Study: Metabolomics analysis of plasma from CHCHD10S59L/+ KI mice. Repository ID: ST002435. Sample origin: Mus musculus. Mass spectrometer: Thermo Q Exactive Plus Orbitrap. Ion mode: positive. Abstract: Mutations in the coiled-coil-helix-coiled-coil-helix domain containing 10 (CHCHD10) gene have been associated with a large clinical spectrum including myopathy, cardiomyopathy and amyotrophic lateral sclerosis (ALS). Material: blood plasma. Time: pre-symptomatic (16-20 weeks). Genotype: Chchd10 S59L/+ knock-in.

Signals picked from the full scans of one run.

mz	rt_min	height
144.066	7.15	1.6e6
125.000	7.17	2.4e6
795.515	7.17	6.5e5
789.548	7.17	5.7e5
201.160	7.17	4.9e5
826.600	7.17	4.9e5
179.111	7.17	1.5e6
114.092	7.17	5.3e5
207.106	7.17	5.0e5
150.059	7.18	6.1e5
746.608	7.19	2.0e6
820.553	7.19	6.3e5
824.585	7.19	6.1e5
744.592	7.19	1.5e6
86.061	7.19	6.5e5
864.516	7.20	8.5e5
194.118	7.20	6.1e5
822.603	7.20	4.8e5
746.571	7.21	1.8e6
745.596	7.21	6.6e5
802.597	7.22	2.5e6
744.556	7.22	1.7e6
822.566	7.22	6.8e5
61.041	7.22	5.9e5
112.896	7.22	6.6e5
286.177	7.22	9.2e5
854.533	7.22	8.2e5
770.512	7.23	1.3e6
838.534	7.24	1.2e6
61.041	7.24	5.5e5
86.061	7.25	6.3e5
76.077	7.27	1.6e6
112.896	7.27	1.4e6
798.568	7.27	2.4e6
772.527	7.27	1.9e6
122.097	7.27	1.1e6
730.541	7.27	8.5e5
814.563	7.28	2.4e6
86.061	7.28	5.9e5
796.554	7.29	8.6e5
828.541	7.30	8.0e5
392.797	7.31	8.9e5
122.097	7.31	1.1e6
61.041	7.31	5.8e5
324.229	7.33	4.8e5
775.570	7.33	1.6e6
138.055	7.34	1.8e6
112.896	7.35	1.3e6
794.534	7.36	8.1e5
86.097	7.36	4.9e5
386.779	7.36	5.0e5
826.502	7.36	2.7e6
810.503	7.36	2.5e6
188.069	7.36	1.8e6
332.111	7.36	7.2e5
706.541	7.36	7.0e5
86.909	7.38	6.3e5
786.603	7.38	1.3e6
782.572	7.38	5.1e5
172.095	7.39	3.0e6
294.155	7.39	2.6e6
276.145	7.39	2.0e6
114.092	7.39	5.4e5
86.061	7.40	5.4e5
61.041	7.41	6.0e5
378.782	7.41	1.5e6
812.518	7.41	8.1e5
786.531	7.43	6.3e5
86.061	7.44	5.9e5
88.076	7.45	1.2e6
112.896	7.46	1.0e6
84.912	7.46	2.9e6
100.076	7.46	5.3e5
86.061	7.47	5.3e5
86.909	7.48	1.2e6
164.128	7.48	2.1e6
830.557	7.49	7.0e5
776.579	7.49	7.0e5
86.061	7.49	6.2e5
786.603	7.50	5.6e5
759.576	7.50	5.2e5
321.218	7.52	6.9e5
273.218	7.52	8.8e5
86.061	7.53	6.4e5
61.041	7.54	6.3e5
193.998	7.55	9.8e5
72.075	7.55	6.5e5
86.097	7.56	7.5e5
804.541	7.56	6.6e5
828.516	7.57	2.9e6
162.050	7.57	2.9e6
178.024	7.57	1.9e6
812.546	7.58	1.7e6
73.085	7.58	3.4e6
829.519	7.58	1.4e6
96.081	7.59	5.0e5
567.239	7.60	1.4e6
61.041	7.60	5.7e5
856.574	7.60	5.2e5
496.318	7.60	5.9e5
86.097	7.63	1.6e6
714.473	7.69	5.3e5
234.989	7.69	7.7e5
219.015	7.69	8.8e5
203.041	7.72	6.5e5
484.316	7.72	6.0e5
500.290	7.72	7.5e5
462.334	7.73	7.8e5
708.483	7.74	9.0e5
828.544	7.74	8.2e5
134.118	7.75	2.1e6
84.082	7.75	4.8e5
704.488	7.76	6.0e5
374.208	7.80	5.8e5
718.468	7.80	4.9e5
240.102	7.83	1.6e6
282.120	7.84	2.7e6
170.118	7.84	5.2e5
123.056	7.89	4.8e5
716.429	7.90	1.1e6
700.456	7.90	7.7e5
690.473	7.90	7.3e5
680.452	7.94	1.3e6
61.041	7.94	5.7e5
172.095	7.94	5.0e5
676.457	7.96	1.5e6
104.135	7.96	4.8e5
88.076	7.97	1.5e6
194.139	7.97	6.6e5
116.071	7.97	2.6e6
134.082	7.97	2.4e6
58.066	7.97	7.7e5
74.097	7.98	1.1e6
86.061	7.98	1.1e6
61.041	7.98	6.8e5
58.066	8.01	2.9e6
233.154	8.02	6.9e5
59.074	8.02	8.6e5
178.102	8.03	5.5e5
650.443	8.05	5.8e5
243.184	8.05	1.2e6
664.421	8.05	5.3e5
207.207	8.06	2.1e6
106.087	8.06	2.1e6
88.076	8.06	1.3e6
102.092	8.06	6.5e5
106.112	8.07	3.5e6
112.076	8.07	6.5e5
61.041	8.11	7.5e5
88.076	8.11	1.3e6
694.468	8.12	1.3e6
83.061	8.12	1.3e6
423.276	8.13	6.5e5
88.076	8.13	1.2e6
104.085	8.13	4.8e5
104.079	8.14	2.0e6
665.460	8.14	6.7e5
126.092	8.15	5.5e5
664.456	8.15	1.5e6
688.397	8.15	1.4e6
104.136	8.15	1.2e6
672.423	8.15	1.2e6
662.441	8.15	1.1e6
674.442	8.15	6.8e5
104.080	8.17	8.4e5
88.076	8.19	1.4e6
104.079	8.19	5.0e5
262.129	8.19	3.1e6
280.140	8.19	3.0e6
104.071	8.20	9.1e5
302.122	8.21	8.2e5
318.096	8.22	6.2e5
680.452	8.22	6.7e5
208.070	8.23	7.3e5
224.044	8.23	6.8e5
104.071	8.24	1.0e6
688.457	8.25	1.1e6
318.192	8.25	6.9e5
636.389	8.25	8.5e5
224.113	8.26	5.7e5
660.426	8.27	5.6e5
132.102	8.27	2.0e6
246.095	8.27	6.4e5
146.118	8.28	9.0e5
706.468	8.29	6.0e5
61.041	8.29	6.0e5
690.436	8.31	5.6e5
811.672	8.31	3.2e6
688.419	8.31	5.6e5
662.429	8.32	7.3e5
74.097	8.34	3.0e6
184.074	8.34	5.2e5
684.411	8.35	8.7e5
674.381	8.35	7.0e5
700.386	8.35	5.3e5
187.108	8.35	1.5e6
704.452	8.36	7.1e5
658.408	8.36	6.5e5
799.672	8.36	5.7e5
646.410	8.36	9.4e5
650.441	8.37	6.4e5
61.041	8.37	5.9e5
131.118	8.39	5.1e5
785.656	8.40	1.0e6
114.092	8.40	6.4e5
674.441	8.40	5.3e5
134.082	8.41	2.5e6
786.659	8.42	5.7e5
158.093	8.42	5.2e5
86.061	8.43	6.1e5
114.092	8.44	6.2e5
160.079	8.44	5.7e5
652.420	8.45	1.3e6
59.073	8.45	6.3e5
128.071	8.46	1.7e6
112.076	8.46	7.1e5
60.082	8.46	5.5e5
698.381	8.46	4.8e5
661.429	8.47	4.9e5
88.076	8.47	1.4e6
648.425	8.48	1.4e6
660.425	8.48	1.4e6
238.111	8.48	8.7e5
316.176	8.48	5.0e5
58.066	8.48	1.8e6
164.030	8.48	1.1e6
161.131	8.49	2.4e6
101.060	8.49	1.9e6
122.097	8.49	1.5e6
59.074	8.49	7.9e5
662.404	8.49	5.7e5
162.140	8.49	1.8e6
686.380	8.49	5.2e5
84.045	8.49	5.0e5
632.394	8.50	1.3e6
61.041	8.50	7.1e5
58.066	8.50	2.0e6
649.428	8.51	6.2e5
121.069	8.51	1.0e6
757.624	8.51	4.8e5
160.155	8.52	2.9e6
61.041	8.52	7.4e5
160.188	8.52	1.4e6
445.290	8.52	6.5e5
624.422	8.52	5.8e5
661.373	8.53	6.5e5
623.418	8.54	1.3e6
645.401	8.54	1.2e6
180.004	8.54	1.1e6
195.977	8.54	5.9e5
704.415	8.54	5.0e5
106.087	8.55	1.8e6
714.377	8.55	8.8e5
138.068	8.55	5.7e5
676.421	8.56	1.9e6
698.403	8.56	5.3e5
144.102	8.57	7.8e5
638.405	8.57	5.2e5
86.061	8.58	5.9e5
622.410	8.60	1.0e6
646.410	8.60	1.6e6
86.061	8.60	5.6e5
634.410	8.61	1.0e6
589.434	8.61	1.3e6
245.150	8.62	5.1e5
611.416	8.63	1.3e6
731.609	8.64	7.2e5
729.593	8.65	8.8e5
627.390	8.65	5.8e5
114.067	8.67	5.5e5
84.082	8.68	1.5e6
202.119	8.69	2.3e6
86.061	8.69	5.6e5
525.191	8.71	2.3e6
650.441	8.71	7.7e5
620.394	8.71	1.4e6
173.129	8.71	1.3e6
678.437	8.71	9.7e5
259.166	8.72	5.0e5
112.076	8.72	5.6e5
552.367	8.73	7.1e5
285.182	8.75	4.8e5
127.051	8.76	1.2e6
112.076	8.76	5.0e5
741.533	8.77	1.6e6
725.559	8.77	1.5e6
638.405	8.78	3.6e6
184.074	8.78	8.0e5
105.111	8.78	5.7e5
144.982	8.79	1.4e6
523.856	8.79	1.1e6
500.840	8.79	8.5e5
146.981	8.79	6.6e5
482.829	8.79	5.6e5
541.867	8.79	5.4e5
182.986	8.80	8.8e5
739.518	8.81	7.5e5
304.176	8.81	7.3e5
723.544	8.81	6.7e5
702.565	8.82	1.6e6
666.472	8.82	6.9e5
104.071	8.82	6.5e5
644.392	8.82	1.4e6
660.365	8.83	1.5e6
689.562	8.83	2.0e6
124.040	8.84	8.5e5
606.378	8.85	3.4e6
215.114	8.85	1.0e6
91.059	8.86	1.2e6
636.389	8.87	1.4e6
116.057	8.87	7.2e5
650.440	8.87	4.8e5
116.038	8.87	4.9e5
162.076	8.89	2.2e6
114.067	8.89	6.8e5
160.035	8.90	9.9e5
650.404	8.90	1.7e6
675.546	8.90	8.5e5
176.009	8.90	4.9e5
638.276	8.91	6.6e5
620.394	8.91	2.0e6
144.066	8.91	1.4e6
299.172	8.92	1.2e6
71.069	8.92	3.4e6
117.068	8.93	1.4e6
330.203	8.93	9.2e5
61.041	8.93	6.7e5
492.308	8.93	6.8e5
524.336	8.94	5.7e5
186.088	8.95	7.3e5
116.038	8.96	5.8e5
83.061	8.97	1.4e6
608.394	8.98	2.0e6
302.208	8.98	1.2e6
186.113	8.99	2.1e6
203.140	8.99	1.4e6
692.416	9.00	6.6e5
88.040	9.01	1.6e6
176.067	9.01	1.3e6
638.441	9.01	1.2e6
60.045	9.01	2.0e6
266.124	9.02	6.6e5
262.129	9.02	1.7e6
289.140	9.02	5.3e5
131.082	9.02	4.8e5
280.140	9.03	1.8e6
173.092	9.03	1.5e6
624.389	9.03	2.5e6
596.384	9.03	6.1e5
155.082	9.04	7.9e5
595.381	9.05	2.8e6
523.856	9.05	8.8e5
500.840	9.05	8.1e5
482.829	9.05	6.2e5
164.092	9.05	9.1e5
112.076	9.05	5.8e5
276.181	9.06	7.0e5
276.145	9.06	6.8e5
243.109	9.06	5.7e5
337.140	9.06	5.0e5
294.155	9.07	9.6e5
413.139	9.07	5.0e5
235.093	9.08	3.3e6
282.119	9.08	2.0e6
312.112	9.08	8.0e5
157.097	9.08	3.3e6
264.108	9.08	1.7e6
156.041	9.09	5.7e5
248.113	9.09	5.1e5
216.073	9.09	2.7e6
575.418	9.10	1.7e6
166.087	9.12	1.5e6
608.467	9.12	1.3e6
120.066	9.12	1.0e6
86.061	9.13	2.8e6
202.082	9.13	1.6e6
154.050	9.13	7.6e5
622.373	9.13	6.9e5
247.058	9.13	5.4e5
68.050	9.13	5.7e5
331.224	9.14	1.6e6
88.076	9.14	1.4e6
112.076	9.14	6.3e5
133.069	9.14	1.4e6
114.055	9.15	6.5e5
144.982	9.16	3.5e6
216.098	9.16	1.9e6
523.856	9.16	8.8e5
146.981	9.19	1.7e6
121.967	9.19	4.9e5
178.071	9.19	9.2e5
276.120	9.19	3.0e6
580.363	9.21	2.0e6
148.133	9.21	1.6e6
497.160	9.21	7.6e5
606.451	9.21	6.7e5
278.882	9.21	5.0e5
61.041	9.21	6.4e5
523.856	9.23	1.0e6
500.840	9.23	9.8e5
